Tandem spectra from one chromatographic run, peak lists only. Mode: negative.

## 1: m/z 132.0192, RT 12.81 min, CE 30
77.0134		999
91.0289		497
105.0827		269
132.0191		346

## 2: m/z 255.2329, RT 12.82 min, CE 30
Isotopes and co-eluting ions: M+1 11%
255.2329		999

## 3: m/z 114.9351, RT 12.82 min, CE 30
97.9298		75
114.9346		999

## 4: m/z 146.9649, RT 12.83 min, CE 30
77.0333		999
86.8099		789
87.5352		825
102.7476		805
111.3609		803

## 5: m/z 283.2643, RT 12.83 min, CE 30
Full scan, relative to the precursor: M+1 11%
200.9443		128
216.5524		14
283.2643		999

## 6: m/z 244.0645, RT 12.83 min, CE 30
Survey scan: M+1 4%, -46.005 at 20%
100.9324		428
115.9196		999
116.9278		25
132.9225		35
158.9745		386
184.0428		278
185.9106		25
217.9001		111

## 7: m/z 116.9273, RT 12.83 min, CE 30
90.0084		8
99.9245		225
116.9272		999

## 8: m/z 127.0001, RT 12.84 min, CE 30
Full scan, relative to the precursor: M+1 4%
72.0405		920
72.8715		916
91.3955		999

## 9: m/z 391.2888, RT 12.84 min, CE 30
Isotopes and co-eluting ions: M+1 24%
72.0200		187
84.0999		203
130.8745		195
219.8879		228
241.0405		227
319.9887		208
331.2669		999

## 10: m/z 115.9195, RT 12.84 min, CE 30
89.0133		307
99.9246		240
115.9194		999

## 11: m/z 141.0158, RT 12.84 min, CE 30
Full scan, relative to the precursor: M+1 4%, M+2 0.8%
84.0995		774
86.9920		999

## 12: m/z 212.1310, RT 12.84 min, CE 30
92.0493		315
134.0271		57
136.0426		254
141.0004		361
146.0965		486
148.1121		999
156.0116		210

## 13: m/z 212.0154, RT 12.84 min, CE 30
92.0493		292
134.0267		50
136.0426		215
141.0005		286
146.0965		391
148.1121		999
156.0114		189

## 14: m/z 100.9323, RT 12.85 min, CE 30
99.9245		575
100.9323		999
100.9663		13

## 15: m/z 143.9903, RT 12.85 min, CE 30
74.8350		999

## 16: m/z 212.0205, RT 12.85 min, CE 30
92.0494		301
134.0268		57
136.0428		203
141.0004		301
146.0965		506
148.1121		999
156.0114		204

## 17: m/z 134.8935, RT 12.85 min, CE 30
99.9246		18
134.8935		999

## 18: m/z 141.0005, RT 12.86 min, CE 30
75.0065		805
97.5203		803
134.2006		999

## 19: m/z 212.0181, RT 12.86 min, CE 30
92.0493		305
134.0267		50
136.0427		204
141.0004		295
146.0965		444
148.1122		999
156.0117		216

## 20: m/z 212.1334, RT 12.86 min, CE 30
92.0493		290
134.0270		56
136.0425		220
141.0004		331
146.0964		468
148.1121		999
156.0115		231

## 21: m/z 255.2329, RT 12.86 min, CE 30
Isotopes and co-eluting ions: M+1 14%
215.6676		13
255.2329		999

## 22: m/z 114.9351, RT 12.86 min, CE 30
84.1145		10
97.9300		102
99.8850		13
114.9345		999

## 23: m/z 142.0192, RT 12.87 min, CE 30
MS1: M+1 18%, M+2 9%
79.6935		999

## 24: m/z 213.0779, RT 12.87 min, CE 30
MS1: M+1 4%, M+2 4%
92.0493		14
93.0528		12
136.0428		11
137.0463		10
141.0007		10
142.0041		16
147.1000		40
148.1121		6
149.1157		87
156.0117		7
157.0149		10
213.0778		999

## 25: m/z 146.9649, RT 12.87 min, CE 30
70.2117		999

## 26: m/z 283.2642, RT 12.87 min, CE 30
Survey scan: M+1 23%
118.9685		6
167.0654		5
200.9442		75
201.0246		10
283.2643		999

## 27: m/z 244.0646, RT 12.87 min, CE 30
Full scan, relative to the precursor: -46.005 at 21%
88.8972		21
100.9323		405
115.9195		999
116.9279		25
158.9747		428
184.0427		305
200.8195		25
217.9005		102
235.0497		24

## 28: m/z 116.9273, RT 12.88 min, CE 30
90.0084		7
99.9246		210
116.9272		999

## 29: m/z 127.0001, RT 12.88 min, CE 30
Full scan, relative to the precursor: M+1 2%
92.5916		950
97.8675		938
101.4641		992
119.1628		999

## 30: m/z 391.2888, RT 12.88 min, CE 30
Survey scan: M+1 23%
199.5239		528
219.4352		630
223.8300		526
262.2448		558
331.2663		999

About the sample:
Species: Homo sapiens
Acquired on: Thermo Q Exactive HF hybrid Orbitrap
Preparation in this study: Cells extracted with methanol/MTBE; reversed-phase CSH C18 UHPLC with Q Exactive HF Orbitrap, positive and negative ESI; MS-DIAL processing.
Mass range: lowmz
Method: reversed phase C18, negative mode
Time: 6 days
Genotype: HADHA mutant
Material: iPSC-derived cardiomyocytes
Treatment: fatty acid supplementation
Study: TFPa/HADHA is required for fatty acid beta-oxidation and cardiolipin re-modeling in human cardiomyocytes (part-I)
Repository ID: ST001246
